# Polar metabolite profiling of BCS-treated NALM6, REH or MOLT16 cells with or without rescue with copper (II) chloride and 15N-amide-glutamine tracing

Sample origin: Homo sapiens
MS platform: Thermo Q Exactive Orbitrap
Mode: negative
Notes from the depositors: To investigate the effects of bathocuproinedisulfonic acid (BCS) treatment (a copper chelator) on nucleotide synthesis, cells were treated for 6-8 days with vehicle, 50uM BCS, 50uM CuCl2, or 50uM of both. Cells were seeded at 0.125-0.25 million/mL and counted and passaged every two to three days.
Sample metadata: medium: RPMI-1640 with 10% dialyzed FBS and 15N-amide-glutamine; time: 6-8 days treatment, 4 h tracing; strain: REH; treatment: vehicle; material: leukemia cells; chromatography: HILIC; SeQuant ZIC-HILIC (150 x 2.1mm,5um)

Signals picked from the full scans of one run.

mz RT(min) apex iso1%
484.307 1.66 5.7e5 -
534.304 1.66 1.7e5 28
747.520 1.69 7.9e5 -
107.038 1.69 5.5e5 -
814.561 1.69 2.6e5 43
179.059 1.69 2.3e5 -
788.547 1.71 1.1e6 47
883.536 1.71 1.1e6 55
861.552 1.71 6.5e5 49
748.528 1.71 6.2e5 34
836.546 1.71 5.9e5 46
812.547 1.71 5.8e5 43
760.515 1.71 5.5e5 56
834.531 1.71 5.2e5 -
786.531 1.71 5.1e5 58
835.535 1.71 4.8e5 -
838.562 1.71 4.4e5 55
857.521 1.71 3.9e5 53
911.567 1.71 3.8e5 43
913.582 1.71 2.5e5 -
810.531 1.71 2.4e5 63
773.535 1.71 2.2e5 68
859.535 1.71 2.0e5 37
833.521 1.71 1.7e5 -
722.515 1.74 3.9e5 57
746.514 1.74 3.1e5 -
654.304 1.76 9.8e5 34
265.149 1.76 4.8e5 -
312.292 1.76 2.6e5 30
820.573 1.76 1.6e6 53
334.018 1.76 1.3e6 -
846.589 1.76 1.1e6 45
325.185 1.76 7.7e5 17
311.169 1.76 7.3e5 15
766.542 1.76 6.5e5 51
281.249 1.76 6.5e5 14
276.988 1.76 6.3e5 -
806.593 1.76 5.7e5 41
818.557 1.76 5.0e5 -
447.136 1.76 4.7e5 29
870.589 1.76 4.4e5 61
868.573 1.76 4.4e5 -
260.993 1.76 4.2e5 13
842.557 1.76 3.6e5 61
764.525 1.76 3.3e5 -
742.541 1.76 3.3e5 38
828.578 1.76 2.9e5 53
455.973 1.76 2.8e5 -
844.572 1.76 2.8e5 -
395.038 1.76 2.7e5 -
339.200 1.76 2.7e5 20
854.594 1.76 2.6e5 44
284.260 1.76 2.2e5 -
716.526 1.76 2.2e5 -
892.572 1.76 2.1e5 -
751.549 1.76 2.1e5 -
698.559 1.76 2.0e5 64
894.588 1.76 1.7e5 -
626.273 1.76 1.6e5 29
423.027 1.78 4.5e5 -
80.965 1.78 1.7e6 -
332.007 1.78 1.6e6 -
335.018 1.78 1.4e6 14
347.035 1.78 1.4e6 17
349.009 1.78 1.2e6 14
298.944 1.78 1.1e6 6
381.012 1.78 1.1e6 -
265.029 1.78 7.6e5 -
308.982 1.78 6.6e5 14
275.980 1.78 6.4e5 -
335.010 1.78 5.8e5 17
224.003 1.78 3.8e5 -
794.556 1.78 3.6e5 -
485.993 1.78 3.3e5 -
798.250 1.78 2.6e5 -
168.968 1.78 2.5e5 -
185.970 1.78 2.3e5 -
268.984 1.78 2.0e5 -
305.019 1.78 1.8e5 -
290.991 1.78 1.7e5 -
391.025 1.80 4.1e5 -
227.203 1.81 4.0e5 -
248.081 1.81 3.9e5 -
297.154 1.81 3.4e5 -
750.546 1.81 3.1e5 -
212.003 1.81 2.4e5 -
269.249 1.81 1.9e5 -
241.218 1.81 1.8e5 -
151.982 1.83 2.5e5 -
744.556 1.83 1.7e5 -
795.560 1.83 1.7e5 -
152.990 1.86 1.8e6 -
155.002 1.86 1.1e6 -
155.994 1.86 7.7e5 -
180.014 1.86 6.1e5 -
792.540 1.86 5.9e5 51
869.578 1.86 2.5e5 -
279.161 1.86 2.4e5 -
379.040 1.86 2.2e5 -
819.560 1.86 2.2e5 -
226.008 1.86 1.9e5 -
309.172 1.88 1.4e6 18
454.970 1.88 1.3e6 -
425.995 1.88 1.2e6 -
374.246 1.88 1.1e6 22
364.986 1.88 1.0e6 -
307.990 1.88 9.1e5 -
408.981 1.88 5.1e5 -
420.034 1.88 2.6e5 -
277.181 1.88 2.2e5 -
425.005 1.88 5.4e5 -
258.008 1.88 3.9e5 -
763.563 1.88 3.4e5 44
210.042 1.88 2.8e5 -
778.561 1.88 2.4e5 -
232.926 1.88 2.0e5 -
422.974 1.91 4.6e5 -
378.987 1.91 4.1e5 -
205.161 1.95 2.1e5 -
456.975 1.97 3.7e5 -
350.985 1.98 1.9e5 -
423.022 2.00 2.9e5 26
395.038 2.00 2.2e5 -
135.032 2.00 4.5e5 -
365.990 2.05 1.9e5 -
157.125 2.05 1.3e6 -
192.050 2.05 9.7e5 15
122.993 2.05 2.7e5 -
485.993 2.05 2.6e5 19
349.978 2.05 2.5e5 -
289.102 2.05 2.1e5 -
151.982 2.05 2.0e5 -
350.013 2.05 1.6e5 -
333.092 2.07 7.3e5 18
242.053 2.10 6.7e5 -
171.141 2.10 4.0e5 -
233.156 2.13 1.7e5 -
316.040 2.17 5.6e5 15
272.063 2.17 9.8e5 -
272.051 2.17 6.2e5 -
274.004 2.17 5.2e5 -
303.065 2.17 4.9e5 -
254.053 2.17 4.2e5 -
243.180 2.17 2.8e5 -
376.062 2.17 2.5e5 17
279.045 2.17 2.3e5 -
332.072 2.17 1.9e5 -
120.022 2.20 2.9e5 -
147.069 2.20 2.6e5 -
107.026 2.20 2.1e5 -
138.069 2.20 2.0e5 -
116.027 2.20 1.8e5 -
173.048 2.20 1.7e5 -
242.177 2.22 1.7e6 -
391.287 2.22 8.7e5 27
575.996 2.22 2.4e5 -
393.023 2.22 2.2e5 -
394.966 2.22 1.9e6 15
257.982 2.22 1.6e6 13
378.024 2.22 5.3e5 -
151.011 2.22 5.1e5 -
770.056 2.22 4.3e5 40
425.004 2.22 3.9e5 -
212.013 2.22 3.2e5 -
123.017 2.22 3.1e5 -
154.949 2.22 3.0e5 -
284.051 2.22 2.9e5 17
165.042 2.22 2.8e5 -
152.019 2.22 1.8e5 -
143.109 2.25 1.2e6 -
268.073 2.25 1.1e6 -
457.055 2.25 4.3e5 18
197.997 2.25 3.0e5 -
295.899 2.25 2.0e5 -
323.035 2.27 1.7e5 -
129.094 2.27 3.5e5 -
570.041 2.32 2.6e5 -
312.056 2.32 2.5e5 -
121.054 2.32 7.6e5 -
148.053 2.32 6.4e5 -
122.038 2.32 6.2e5 -
145.054 2.32 6.2e5 -
107.038 2.32 5.9e5 -
131.038 2.32 5.0e5 -
133.054 2.32 4.7e5 -
118.043 2.32 4.0e5 -
171.069 2.32 3.7e5 -
175.064 2.32 3.6e5 -
164.048 2.32 3.1e5 -
162.069 2.32 3.0e5 -
159.069 2.32 3.0e5 -
108.022 2.32 2.8e5 -
161.048 2.32 2.8e5 -
152.048 2.32 2.7e5 -
146.038 2.32 2.7e5 -
160.053 2.32 2.5e5 -
177.080 2.32 2.5e5 -
187.064 2.32 2.3e5 -
144.058 2.32 2.0e5 -
202.075 2.32 2.0e5 -
150.032 2.32 1.8e5 -
140.048 2.32 1.8e5 -
191.059 2.32 1.8e5 -
135.069 2.32 1.8e5 -
138.032 2.32 1.7e5 -
178.064 2.32 1.7e5 -
173.085 2.32 1.6e5 -
646.987 2.34 1.9e6 -
648.984 2.34 2.7e5 29
134.038 2.35 6.2e5 -
228.161 2.35 2.7e5 -
123.022 2.35 1.8e5 -
135.022 2.35 1.7e5 -
547.079 2.37 2.2e5 -
277.084 2.37 1.9e5 -
446.972 2.39 1.7e6 20
647.990 2.39 5.5e5 -
503.983 2.40 9.2e5 28
703.997 2.40 4.4e5 -
458.068 2.40 3.2e5 31
124.996 2.40 1.8e5 -
165.994 2.40 1.7e5 -
255.061 2.41 2.4e5 -
560.993 2.41 2.1e5 27
236.003 2.42 2.7e6 10
125.989 2.42 1.7e6 -
277.029 2.42 1.5e6 14
192.014 2.42 1.5e6 -
115.078 2.42 1.5e6 -
126.997 2.42 1.3e6 -
197.014 2.42 1.3e6 -
141.984 2.42 1.2e6 -
279.993 2.42 1.1e6 11
194.012 2.42 6.1e5 -
171.104 2.42 4.5e5 -
206.005 2.42 4.5e5 -
143.981 2.42 3.9e5 -
128.995 2.42 3.7e5 -
527.035 2.42 2.9e5 31
176.037 2.42 2.6e5 -
224.979 2.42 2.3e5 -
260.050 2.42 2.2e5 -
185.988 2.42 2.2e5 -
163.078 2.42 2.0e5 -
204.079 2.42 1.9e5 -
207.013 2.42 1.7e5 -
661.057 2.44 1.9e6 31
518.052 2.44 1.2e6 23
334.051 2.44 1.1e6 18
584.111 2.44 2.6e5 47
107.063 2.44 2.5e6 9
109.042 2.44 1.8e6 -
257.982 2.44 1.3e6 9
137.037 2.44 1.1e6 -
132.058 2.44 9.7e5 -
134.050 2.44 9.6e5 -
167.048 2.44 9.5e5 -
129.058 2.44 9.4e5 -
122.027 2.44 8.7e5 -
497.094 2.44 8.1e5 31
112.042 2.44 7.8e5 -
106.018 2.44 6.8e5 -
259.034 2.44 6.8e5 13
94.030 2.44 6.5e5 -
117.048 2.44 6.3e5 -
515.982 2.44 5.9e5 23
119.027 2.44 5.5e5 -
127.987 2.44 5.4e5 -
139.053 2.44 5.0e5 -
123.022 2.44 4.8e5 -
93.046 2.44 4.6e5 -
140.037 2.44 3.7e5 -
278.013 2.44 3.4e5 -
189.079 2.44 3.2e5 -
491.107 2.44 3.1e5 -
97.041 2.44 3.0e5 -
206.058 2.44 2.8e5 -
232.926 2.44 2.6e5 -
229.024 2.44 2.5e5 -
396.034 2.44 2.4e5 -
157.088 2.44 2.4e5 -
173.120 2.44 1.8e5 -
253.047 2.46 3.8e5 -
561.149 2.46 1.7e5 24
122.009 2.47 1.0e6 -
105.047 2.47 9.0e5 -
153.024 2.47 6.8e5 -
95.025 2.47 6.7e5 -
150.991 2.47 6.1e5 -
220.019 2.47 5.5e5 -
150.045 2.47 4.3e5 -
238.050 2.47 2.3e5 -
290.991 2.49 2.3e5 -
135.046 2.54 3.1e5 -
337.992 2.54 2.0e5 -
71.014 2.54 1.7e5 -
182.988 2.57 1.6e6 -
135.100 2.57 5.6e5 -
591.160 2.57 3.7e5 31
153.024 2.57 2.6e5 -
183.996 2.57 2.1e5 -
426.956 2.57 1.9e5 9
382.985 2.59 5.6e5 -
383.977 2.59 3.6e5 -
219.176 2.59 2.2e5 -
147.058 2.62 1.0e6 9
177.032 2.62 3.5e5 -
620.041 2.62 2.3e5 -
766.541 2.62 2.1e5 -
119.063 2.62 1.8e5 -
205.063 2.62 1.7e5 -
353.100 2.62 1.7e5 38
848.602 2.62 1.7e5 -
847.591 2.62 1.7e5 -
192.068 2.64 4.2e5 -
794.556 2.64 2.2e5 -
171.006 2.66 3.3e5 -
261.938 2.69 4.9e5 -
135.101 2.69 4.5e5 -
131.038 2.69 2.9e5 -
172.000 2.71 1.6e6 -
247.073 2.71 7.0e5 9
126.013 2.71 6.8e5 -
219.078 2.71 5.8e5 -
232.925 2.71 2.9e5 -
179.001 2.71 2.0e5 -
310.003 2.73 5.1e5 20
461.042 2.74 2.6e6 20
413.943 2.74 7.3e5 -
210.024 2.74 2.3e5 -
213.079 2.79 1.6e5 -
232.925 2.81 2.3e5 -
522.084 2.84 2.5e5 -
577.090 2.86 7.2e5 31
398.952 2.86 2.8e5 -
648.984 2.86 1.7e5 -
295.040 2.88 3.7e5 -
135.100 2.89 3.7e5 -
309.019 2.89 3.3e5 7
792.541 2.89 2.2e5 -
183.014 2.89 2.0e5 -
138.069 2.89 1.8e5 -
179.991 2.89 1.8e5 -
121.031 2.91 1.8e6 6
366.971 2.91 1.8e6 -
135.053 2.91 7.6e5 -
100.041 2.91 7.4e5 -
181.063 2.91 5.5e5 -
144.032 2.91 4.8e5 -
407.002 2.91 3.8e5 -
190.056 2.91 3.6e5 -
224.979 2.91 3.6e5 -
116.037 2.91 3.2e5 -
84.009 2.91 3.2e5 -
137.074 2.91 2.3e5 -
107.026 2.91 2.1e5 -
179.993 2.91 2.0e5 -
113.037 2.91 2.0e5 -
197.978 2.91 1.8e5 -
548.063 2.93 5.0e5 26
563.020 2.94 4.3e5 -
245.972 2.94 2.4e5 -
108.021 2.94 1.9e5 -
552.095 2.96 4.9e5 -
265.029 2.96 4.7e5 -
533.993 2.96 3.3e5 -
354.030 2.96 2.2e5 -
299.041 2.98 2.3e5 -
172.959 2.99 1.3e6 -
154.949 2.99 7.4e5 -
232.926 2.99 6.0e5 -
353.050 2.99 4.1e5 21
253.047 2.99 3.7e5 -
199.992 2.99 2.8e5 -
101.061 2.99 2.2e5 -
197.997 2.99 2.1e5 -
325.051 2.99 2.1e5 -
166.986 2.99 2.0e5 -
197.996 2.99 1.7e5 -
189.079 2.99 1.6e5 -
179.048 3.01 4.0e5 -
131.038 3.01 2.9e5 -
526.133 3.01 2.9e5 24
399.943 3.01 2.6e5 8
209.058 3.03 5.9e5 -
108.005 3.03 2.4e5 -
198.987 3.03 2.3e5 -
578.074 3.05 2.3e5 37
397.948 3.06 1.8e6 -
219.042 3.06 3.4e5 -
197.978 3.06 2.6e5 -
80.965 3.08 1.6e6 -
135.064 3.08 3.6e5 -
151.995 3.08 1.8e5 -
232.925 3.11 3.2e5 -
184.009 3.11 2.1e5 -
160.053 3.11 1.8e5 -
340.014 3.13 5.4e5 17
202.037 3.16 2.2e5 -
175.053 3.16 2.0e5 -
